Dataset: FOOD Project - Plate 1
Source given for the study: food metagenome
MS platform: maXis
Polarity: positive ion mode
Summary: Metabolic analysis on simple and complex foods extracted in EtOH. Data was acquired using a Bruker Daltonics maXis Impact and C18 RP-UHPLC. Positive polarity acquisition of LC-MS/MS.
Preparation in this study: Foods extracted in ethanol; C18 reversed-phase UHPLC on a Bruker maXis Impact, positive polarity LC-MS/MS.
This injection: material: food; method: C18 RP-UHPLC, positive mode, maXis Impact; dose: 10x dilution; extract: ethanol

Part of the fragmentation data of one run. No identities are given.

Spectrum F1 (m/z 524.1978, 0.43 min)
pic 119.0485 / 5, pic 123.0433 / 12, pic 136.0759 / 74, pic 137.0786 / 8, pic 147.0444 / 10, pic 152.0720 / 5, pic 165.0550 / 94, pic 166.0575 / 11, pic 182.0815 / 100, pic 183.0857 / 11, pic 184.0867 / 2, pic 365.1052 / 2.

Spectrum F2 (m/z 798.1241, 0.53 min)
pic 160.0761 / 100, pic 161.0791 / 12, pic 177.1027 / 23, pic 178.1054 / 3, pic 622.0290 / 16, pic 623.0330 / 2.

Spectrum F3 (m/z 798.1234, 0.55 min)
pic 160.0763 / 100, pic 161.0795 / 11, pic 177.1028 / 22, pic 178.1053 / 2, pic 622.0294 / 16, pic 623.0306 / 2.

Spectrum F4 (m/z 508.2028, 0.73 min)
pic 120.0807 / 100, pic 121.0850 / 7, pic 131.0505 / 3, pic 149.0597 / 4, pic 166.0861 / 100, pic 167.0902 / 14, pic 325.0906 / 3.

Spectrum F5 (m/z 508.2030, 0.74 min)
pic 103.0563 / 3, pic 120.0812 / 100, pic 121.0840 / 10, pic 131.0492 / 5, pic 149.0598 / 5, pic 166.0860 / 96, pic 167.0887 / 7, pic 325.0869 / 2.

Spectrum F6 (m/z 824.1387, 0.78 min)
pic 160.0760 / 4, pic 174.0917 / 28, pic 175.0931 / 3, pic 186.0914 / 75, pic 187.0952 / 10, pic 203.0537 / 6, pic 203.1182 / 100, pic 204.1223 / 12, pic 622.0263 / 6, pic 644.0097 / 4.

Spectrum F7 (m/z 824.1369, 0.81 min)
pic 152.0704 / 7, pic 153.0727 / 6, pic 160.0753 / 3, pic 174.0917 / 29, pic 175.0963 / 4, pic 186.0919 / 75, pic 187.0942 / 10, pic 203.0529 / 14, pic 203.1184 / 100, pic 204.1223 / 12, pic 365.1059 / 4, pic 622.0278 / 7, pic 644.0127 / 7, pic 645.0146 / 3.

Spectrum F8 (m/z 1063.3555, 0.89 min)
pic 97.0284 / 8, pic 115.0386 / 8, pic 127.0386 / 6, pic 133.0504 / 18, pic 145.0497 / 21, pic 163.0608 / 40, pic 229.0732 / 5, pic 241.0699 / 9, pic 259.0809 / 23, pic 265.0925 / 6, pic 289.0919 / 10, pic 295.1033 / 91, pic 296.1066 / 11, pic 325.1136 / 100, pic 326.1165 / 18, pic 421.1318 / 4, pic 427.1431 / 5, pic 457.1555 / 32, pic 458.1618 / 7, pic 487.1629 / 6, pic 589.1991 / 4, pic 619.2049 / 9.

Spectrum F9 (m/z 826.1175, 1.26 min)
pic 188.0712 / 30, pic 189.0748 / 3, pic 203.0529 / 6, pic 205.0976 / 16, pic 206.1020 / 3, pic 622.0291 / 100, pic 623.0316 / 14, pic 624.0315 / 2.

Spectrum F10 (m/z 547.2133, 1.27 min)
pic 146.0613 / 8, pic 159.0935 / 5, pic 188.0710 / 100, pic 189.0727 / 15, pic 190.0774 / 3, pic 205.0976 / 28, pic 206.1011 / 4.

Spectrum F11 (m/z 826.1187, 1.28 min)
pic 188.0716 / 31, pic 189.0741 / 5, pic 203.0525 / 6, pic 205.0970 / 15, pic 206.1009 / 3, pic 622.0289 / 100, pic 623.0320 / 16, pic 644.0091 / 2.

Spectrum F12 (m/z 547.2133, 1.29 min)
pic 146.0594 / 8, pic 159.0903 / 2, pic 188.0706 / 100, pic 189.0731 / 14, pic 205.0980 / 32, pic 206.0999 / 6.

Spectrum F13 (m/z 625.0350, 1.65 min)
pic 393.9704 / 2, pic 475.9938 / 2, pic 477.9897 / 4, pic 540.0061 / 10, pic 558.0167 / 4, pic 622.0291 / 100, pic 623.0320 / 18.

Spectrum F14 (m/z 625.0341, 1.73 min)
pic 477.9893 / 4, pic 540.0062 / 10, pic 558.0162 / 3, pic 622.0292 / 100, pic 623.0318 / 18.

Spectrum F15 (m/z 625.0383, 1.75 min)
pic 475.9921 / 2, pic 477.9890 / 4, pic 540.0056 / 10, pic 558.0168 / 3, pic 622.0293 / 100, pic 623.0317 / 17.

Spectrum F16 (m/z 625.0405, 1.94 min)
pic 477.9889 / 4, pic 540.0054 / 10, pic 558.0161 / 4, pic 622.0288 / 100, pic 623.0313 / 18.

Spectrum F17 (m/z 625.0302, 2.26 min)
pic 393.9711 / 2, pic 477.9895 / 4, pic 540.0056 / 10, pic 558.0172 / 3, pic 622.0291 / 100, pic 623.0316 / 18.

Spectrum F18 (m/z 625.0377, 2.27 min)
pic 393.9706 / 2, pic 455.9878 / 2, pic 475.9940 / 2, pic 477.9891 / 4, pic 540.0057 / 11, pic 558.0159 / 4, pic 622.0291 / 100, pic 623.0316 / 17.

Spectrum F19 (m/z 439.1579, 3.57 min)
pic 437.2347 / 24, pic 439.1582 / 100.

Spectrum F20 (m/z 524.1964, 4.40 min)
pic 133.0653 / 11, pic 135.0803 / 4, pic 149.0597 / 14, pic 161.0568 / 7, pic 163.0353 / 4, pic 165.0922 / 16, pic 177.0536 / 14, pic 178.0593 / 5, pic 181.0856 / 8, pic 191.0694 / 6, pic 193.0865 / 100, pic 194.0897 / 13, pic 209.0803 / 26, pic 210.0820 / 5, pic 223.0401 / 10, pic 353.1339 / 5.

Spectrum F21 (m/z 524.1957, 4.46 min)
pic 105.0694 / 2, pic 118.0414 / 4, pic 124.0494 / 3, pic 125.0585 / 2, pic 133.0638 / 7, pic 135.0797 / 3, pic 149.0592 / 8, pic 150.0668 / 5, pic 151.0735 / 3, pic 153.0909 / 4, pic 161.0582 / 5, pic 165.0910 / 12, pic 167.0684 / 4, pic 177.0552 / 13, pic 178.0566 / 3, pic 181.0857 / 10, pic 191.0700 / 3, pic 193.0861 / 100, pic 194.0900 / 14, pic 209.0802 / 27, pic 210.0848 / 3, pic 223.0441 / 5.

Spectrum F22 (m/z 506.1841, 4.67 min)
pic 105.0694 / 4, pic 118.0409 / 3, pic 133.0648 / 9, pic 137.0613 / 3, pic 150.0695 / 3, pic 158.0273 / 5, pic 161.0594 / 6, pic 165.0908 / 13, pic 167.0697 / 21, pic 191.0705 / 22, pic 191.1075 / 4, pic 192.0772 / 6, pic 193.0858 / 100, pic 194.0903 / 15, pic 223.0455 / 2, pic 312.0923 / 8, pic 313.0932 / 2, pic 316.1277 / 4, pic 353.1400 / 30, pic 354.1442 / 9, pic 355.1441 / 2, pic 385.1653 / 12.

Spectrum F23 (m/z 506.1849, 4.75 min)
pic 103.0536 / 4, pic 105.0705 / 5, pic 118.0410 / 6, pic 124.0534 / 4, pic 131.0482 / 3, pic 133.0637 / 9, pic 135.0803 / 4, pic 149.0609 / 3, pic 150.0666 / 6, pic 158.0268 / 2, pic 161.0575 / 5, pic 165.0912 / 17, pic 167.0702 / 20, pic 177.0941 / 3, pic 191.0714 / 23, pic 192.0787 / 7, pic 193.0865 / 100, pic 194.0913 / 12, pic 312.0890 / 8, pic 353.1402 / 20, pic 354.1409 / 11, pic 385.1665 / 6.

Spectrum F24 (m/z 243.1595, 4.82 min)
pic 88.0765 / 40, pic 106.0858 / 100, pic 184.2086 / 33, pic 202.2174 / 46, pic 228.2325 / 85.

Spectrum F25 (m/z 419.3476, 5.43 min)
pic 132.1036 / 7, pic 194.1396 / 25, pic 226.1536 / 4, pic 226.2173 / 100, pic 227.2188 / 18, pic 270.2455 / 4, pic 279.0374 / 3, pic 419.3464 / 7.

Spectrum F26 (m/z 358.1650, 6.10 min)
pic 81.0689 / 7, pic 93.0697 / 7, pic 131.0009 / 41, pic 147.0330 / 13, pic 149.0118 / 49, pic 156.0368 / 100, pic 158.9963 / 10, pic 167.0214 / 16, pic 170.9997 / 8, pic 177.0070 / 19, pic 191.0264 / 19, pic 203.0214 / 8, pic 217.0378 / 8, pic 219.0152 / 8, pic 228.0575 / 17, pic 237.0661 / 8, pic 261.0259 / 8, pic 277.1400 / 26, pic 293.0579 / 16, pic 311.0681 / 27, pic 335.1893 / 18, pic 358.1670 / 13.

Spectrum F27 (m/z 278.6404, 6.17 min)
pic 86.0977 / 19, pic 98.9872 / 7, pic 104.1076 / 24, pic 110.9757 / 6, pic 112.9899 / 11, pic 124.9999 / 78, pic 131.0030 / 9, pic 136.9317 / 19, pic 139.0303 / 6, pic 149.0113 / 8, pic 154.9452 / 13, pic 155.0406 / 7, pic 162.9465 / 9, pic 172.9525 / 12, pic 180.9546 / 12, pic 181.0254 / 7, pic 184.0742 / 100, pic 185.0785 / 6, pic 190.9628 / 11, pic 198.9675 / 12, pic 216.9789 / 22, pic 240.1001 / 25.

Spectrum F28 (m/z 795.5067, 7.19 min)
pic 184.0724 / 2, pic 227.2018 / 6, pic 228.2052 / 4, pic 795.5076 / 100.

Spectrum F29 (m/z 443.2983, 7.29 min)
pic 95.0870 / 2, pic 98.9833 / 8, pic 155.0104 / 35, pic 183.0411 / 18, pic 443.2972 / 100.

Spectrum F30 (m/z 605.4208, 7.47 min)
pic 86.0953 / 2, pic 133.0874 / 2, pic 184.0735 / 80, pic 185.0766 / 6, pic 365.1103 / 2, pic 603.5329 / 2, pic 605.4241 / 100.

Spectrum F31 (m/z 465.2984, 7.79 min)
pic 81.0736 / 3, pic 93.0696 / 4, pic 95.0812 / 3, pic 97.1032 / 4, pic 98.9836 / 8, pic 109.1005 / 6, pic 121.0991 / 5, pic 127.0134 / 10, pic 135.1151 / 6, pic 155.0106 / 11, pic 183.0400 / 9, pic 201.0506 / 10, pic 255.2312 / 4, pic 337.2735 / 9, pic 339.2896 / 100, pic 340.2920 / 24, pic 462.2651 / 3.

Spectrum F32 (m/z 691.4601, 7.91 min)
pic 184.0728 / 2, pic 255.2326 / 3, pic 256.2381 / 3, pic 509.2682 / 2, pic 575.5003 / 2, pic 691.4592 / 100.

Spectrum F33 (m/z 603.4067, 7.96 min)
pic 184.0739 / 4, pic 365.1066 / 7, pic 603.4081 / 100.

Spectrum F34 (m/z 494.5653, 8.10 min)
pic 365.1042 / 6, pic 494.5669 / 100.

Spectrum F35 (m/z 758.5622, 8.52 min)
pic 125.0003 / 3, pic 133.0856 / 2, pic 184.0745 / 100, pic 185.0744 / 4, pic 283.2637 / 48, pic 284.2690 / 6, pic 365.1067 / 2, pic 758.5594 / 4.

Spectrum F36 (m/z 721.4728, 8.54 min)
pic 148.9983 / 7, pic 313.2788 / 3, pic 365.1080 / 3, pic 551.5034 / 9, pic 552.5106 / 3, pic 597.4861 / 2, pic 719.4929 / 100.

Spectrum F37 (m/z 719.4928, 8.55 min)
pic 148.9981 / 6, pic 184.0714 / 4, pic 203.0512 / 1, pic 282.2817 / 2, pic 283.2634 / 4, pic 284.2669 / 4, pic 285.2706 / 2, pic 306.2774 / 3, pic 308.2964 / 2, pic 365.1096 / 2, pic 551.5052 / 8, pic 573.4895 / 5, pic 574.5073 / 2, pic 577.5198 / 2, pic 595.4691 / 4, pic 596.4722 / 2, pic 601.5212 / 2, pic 602.5270 / 2, pic 603.5341 / 2, pic 623.4998 / 2, pic 717.4479 / 6, pic 719.4919 / 100.

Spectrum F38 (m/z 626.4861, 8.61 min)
pic 283.2629 / 10, pic 476.9955 / 2, pic 477.9934 / 2, pic 478.9912 / 3, pic 540.0082 / 2, pic 541.0100 / 9, pic 559.0203 / 3, pic 622.0286 / 2, pic 623.0322 / 100, pic 624.0344 / 22.

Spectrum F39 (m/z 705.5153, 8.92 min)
pic 184.0753 / 2, pic 203.0532 / 2, pic 365.1037 / 3, pic 702.4999 / 2, pic 705.5128 / 100.

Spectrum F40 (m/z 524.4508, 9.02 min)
pic 89.0609 / 66, pic 133.0874 / 100, pic 177.1136 / 17, pic 283.1757 / 32, pic 365.1067 / 21, pic 381.3312 / 60, pic 507.4183 / 21, pic 522.5960 / 63.

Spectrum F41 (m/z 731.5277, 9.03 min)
pic 125.0050 / 1, pic 184.0734 / 27, pic 365.1062 / 1, pic 731.5280 / 100.

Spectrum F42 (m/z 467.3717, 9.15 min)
pic 184.8895 / 2, pic 467.3714 / 100.

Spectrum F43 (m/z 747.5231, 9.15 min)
pic 148.9970 / 11, pic 149.1344 / 2, pic 184.0719 / 5, pic 195.0027 / 22, pic 239.2418 / 2, pic 311.2950 / 3, pic 312.2929 / 3, pic 365.1060 / 3, pic 551.5020 / 3, pic 577.5204 / 11, pic 578.5159 / 4, pic 599.5045 / 2, pic 603.5361 / 5, pic 604.5445 / 3, pic 605.5503 / 14, pic 606.5558 / 6, pic 619.4709 / 2, pic 621.4822 / 4, pic 622.4848 / 3, pic 744.4650 / 6, pic 745.5031 / 7, pic 747.5192 / 100.

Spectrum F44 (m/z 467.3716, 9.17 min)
pic 466.5318 / 28, pic 467.3700 / 100, pic 467.5362 / 10.

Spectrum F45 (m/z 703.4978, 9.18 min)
pic 89.0593 / 2, pic 109.1025 / 2, pic 136.1222 / 2, pic 184.0744 / 5, pic 311.2903 / 2, pic 312.3037 / 2, pic 337.2716 / 1, pic 365.1070 / 4, pic 366.1118 / 1, pic 574.4912 / 7, pic 575.4888 / 1, pic 603.5333 / 5, pic 604.5421 / 2, pic 703.4969 / 100.

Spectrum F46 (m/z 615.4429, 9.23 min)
pic 489.3559 / 14, pic 490.3604 / 2, pic 507.3713 / 3, pic 615.4421 / 100.

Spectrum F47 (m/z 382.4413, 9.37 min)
pic 130.1580 / 4, pic 382.4421 / 100.

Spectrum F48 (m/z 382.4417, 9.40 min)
pic 98.9827 / 4, pic 382.4423 / 100.

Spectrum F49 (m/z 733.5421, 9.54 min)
pic 184.0734 / 27, pic 185.0731 / 3, pic 365.1100 / 3, pic 733.5440 / 100.

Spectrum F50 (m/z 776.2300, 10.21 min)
pic 149.0458 / 9, pic 167.0550 / 12, pic 223.0627 / 44, pic 224.0649 / 9, pic 225.0432 / 17, pic 281.0514 / 10, pic 285.0103 / 21, pic 297.0846 / 15, pic 299.0606 / 59, pic 300.0638 / 18, pic 301.0587 / 10, pic 355.0700 / 100, pic 356.0738 / 37, pic 357.0697 / 21, pic 359.0286 / 44, pic 360.0314 / 22, pic 371.0995 / 36, pic 372.1040 / 20, pic 373.0863 / 9, pic 429.0890 / 24, pic 431.0901 / 9, pic 445.1238 / 10.

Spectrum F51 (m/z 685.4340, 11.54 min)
pic 609.4052 / 2, pic 685.4359 / 100.

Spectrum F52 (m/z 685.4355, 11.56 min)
pic 685.4357 / 100.
